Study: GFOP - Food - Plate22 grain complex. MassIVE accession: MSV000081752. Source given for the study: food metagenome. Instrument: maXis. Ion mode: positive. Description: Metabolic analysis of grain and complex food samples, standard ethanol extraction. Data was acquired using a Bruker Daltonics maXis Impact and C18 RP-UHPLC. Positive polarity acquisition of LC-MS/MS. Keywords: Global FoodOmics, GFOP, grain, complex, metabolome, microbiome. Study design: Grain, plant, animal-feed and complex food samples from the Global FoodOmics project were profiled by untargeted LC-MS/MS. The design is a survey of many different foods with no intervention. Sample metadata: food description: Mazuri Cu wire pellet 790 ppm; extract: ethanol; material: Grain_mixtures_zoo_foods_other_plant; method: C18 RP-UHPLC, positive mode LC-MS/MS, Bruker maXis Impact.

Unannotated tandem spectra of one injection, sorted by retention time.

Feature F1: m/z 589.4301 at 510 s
Mass | norm. int.
411.3645 | 57
412.3591 | 36
589.4277 | 1000

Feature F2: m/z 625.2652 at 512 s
Mass | norm. int.
393.9702 | 31
455.9870 | 23
475.9922 | 28
477.9896 | 47
540.0049 | 126
541.0087 | 25
558.0170 | 45
622.0293 | 1000
623.0322 | 245
625.2633 | 34

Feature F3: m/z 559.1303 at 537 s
Mass | norm. int.
223.0669 | 56
225.0413 | 71
225.0654 | 52
227.0392 | 56
299.0607 | 91
300.0581 | 56
301.0608 | 52
357.0684 | 58
358.0685 | 68
559.1317 | 1000

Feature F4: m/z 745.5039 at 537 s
Mass | norm. int.
184.0727 | 54
308.2949 | 30
310.2814 | 37
603.5339 | 71
604.5455 | 55
745.5070 | 1000

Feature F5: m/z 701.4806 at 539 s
Mass | norm. int.
310.2821 | 30
575.5071 | 46
577.5157 | 52
601.5095 | 31
701.4805 | 1000

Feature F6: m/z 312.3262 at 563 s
Mass | norm. int.
88.0762 | 171
312.3253 | 1000

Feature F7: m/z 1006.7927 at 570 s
Mass | norm. int.
265.2519 | 41
306.2786 | 478
307.2818 | 115
308.2955 | 1000
309.2992 | 222
428.2496 | 34
601.5179 | 409
602.5230 | 234
603.5336 | 294
604.5413 | 129

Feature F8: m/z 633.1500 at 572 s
Mass | norm. int.
223.0641 | 97
224.0673 | 58
225.0560 | 74
299.0596 | 56
301.0591 | 94
355.0716 | 74
356.0717 | 72
357.0688 | 215
358.0672 | 55
633.1519 | 1000

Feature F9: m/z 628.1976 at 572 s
Mass | norm. int.
223.0644 | 538
225.0436 | 200
285.0099 | 428
299.0620 | 510
300.0631 | 141
355.0702 | 1000
356.0700 | 386
357.0677 | 189
359.0262 | 266
371.1012 | 179

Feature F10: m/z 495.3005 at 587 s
Mass | norm. int.
494.5621 | 163
495.1663 | 13
495.2997 | 1000
495.5687 | 62

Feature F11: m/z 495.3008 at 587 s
Mass | norm. int.
494.5652 | 276
495.3006 | 1000
495.5667 | 102

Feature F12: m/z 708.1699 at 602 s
Mass | norm. int.
223.0638 | 62
225.0433 | 58
301.0595 | 64
355.0690 | 52
356.0659 | 90
357.0674 | 78
358.0660 | 56
360.0314 | 46
361.0261 | 64
708.1708 | 1000

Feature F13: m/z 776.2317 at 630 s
Mass | norm. int.
223.0637 | 303
285.0088 | 183
299.0615 | 430
300.0630 | 170
355.0693 | 1000
356.0690 | 293
357.0676 | 240
359.0289 | 395
371.1012 | 329
429.0874 | 173

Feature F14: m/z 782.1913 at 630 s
Mass | norm. int.
184.0736 | 134
225.0603 | 74
299.0637 | 61
355.0686 | 176
356.0706 | 65
357.0702 | 169
358.0716 | 85
361.0286 | 81
373.0974 | 74
782.1873 | 1000

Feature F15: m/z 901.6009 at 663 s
Mass | norm. int.
200.1203 | 34
417.2438 | 31
475.2863 | 55
575.5184 | 28
577.5242 | 32
603.5350 | 35
649.4086 | 43
765.4952 | 59
823.5323 | 51
901.5985 | 1000

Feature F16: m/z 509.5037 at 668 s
Mass | norm. int.
226.2192 | 122
253.2689 | 82
254.2471 | 767
255.2538 | 218
271.2768 | 95
281.2964 | 90
282.2790 | 1000
283.2830 | 213
299.3042 | 179
310.3123 | 85

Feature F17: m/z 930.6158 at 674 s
Mass | norm. int.
200.1180 | 44
475.2832 | 45
533.3244 | 43
575.5134 | 63
577.5204 | 80
601.5167 | 56
603.5417 | 74
649.4135 | 52
928.1359 | 49
930.6173 | 1000

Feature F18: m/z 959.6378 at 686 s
Mass | norm. int.
99.0787 | 41
417.2473 | 39
533.3368 | 46
591.3719 | 42
603.5439 | 48
765.4935 | 41
823.5436 | 35
957.1568 | 47
957.6628 | 70
959.6411 | 1000

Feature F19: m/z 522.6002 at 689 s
Mass | norm. int.
270.3099 | 28
522.5986 | 1000

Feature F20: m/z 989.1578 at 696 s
Mass | norm. int.
87.0454 | 45
417.2462 | 46
533.3303 | 53
591.3688 | 52
649.4097 | 37
707.4645 | 39
765.4841 | 41
881.5754 | 50
986.6769 | 37
989.1619 | 1000

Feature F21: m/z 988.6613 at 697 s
Mass | norm. int.
87.0410 | 42
417.2485 | 54
475.2880 | 34
533.3214 | 35
649.4091 | 74
823.5444 | 53
986.1827 | 45
986.6877 | 41
988.6631 | 1000

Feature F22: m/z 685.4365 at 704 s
Mass | norm. int.
682.6151 | 57
685.4360 | 1000

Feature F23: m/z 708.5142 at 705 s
Mass | norm. int.
495.2673 | 544
496.2675 | 160
551.3284 | 842
552.3342 | 372
607.3925 | 1000
608.3956 | 466
609.3998 | 72
663.4549 | 810
664.4582 | 487
665.4627 | 71

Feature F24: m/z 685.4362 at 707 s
Mass | norm. int.
685.3007 | 9
685.4365 | 1000

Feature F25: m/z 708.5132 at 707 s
Mass | norm. int.
439.2021 | 143
495.2666 | 654
496.2688 | 236
551.3286 | 929
552.3323 | 376
607.3905 | 1000
608.3949 | 454
663.4548 | 825
664.4595 | 408
665.4572 | 93

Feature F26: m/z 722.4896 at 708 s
Mass | norm. int.
495.2670 | 241
496.2688 | 71
551.3282 | 270
552.3335 | 133
607.3909 | 332
608.3976 | 127
663.4544 | 208
664.4559 | 105
685.4366 | 1000
686.4390 | 339

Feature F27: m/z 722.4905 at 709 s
Mass | norm. int.
495.2674 | 253
496.2718 | 105
551.3284 | 301
552.3336 | 96
607.3930 | 317
608.3955 | 91
663.4557 | 202
664.4569 | 100
685.4357 | 1000
686.4396 | 325

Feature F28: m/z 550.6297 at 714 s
Mass | norm. int.
550.5391 | 49
550.6284 | 1000

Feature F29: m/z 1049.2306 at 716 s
Mass | norm. int.
283.2644 | 324
311.2963 | 152
1046.7085 | 108
1047.1960 | 140
1047.7062 | 155
1049.2291 | 1000

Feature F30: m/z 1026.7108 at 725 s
Mass | norm. int.
283.2626 | 298
311.2979 | 113
312.3001 | 102
1026.7150 | 1000
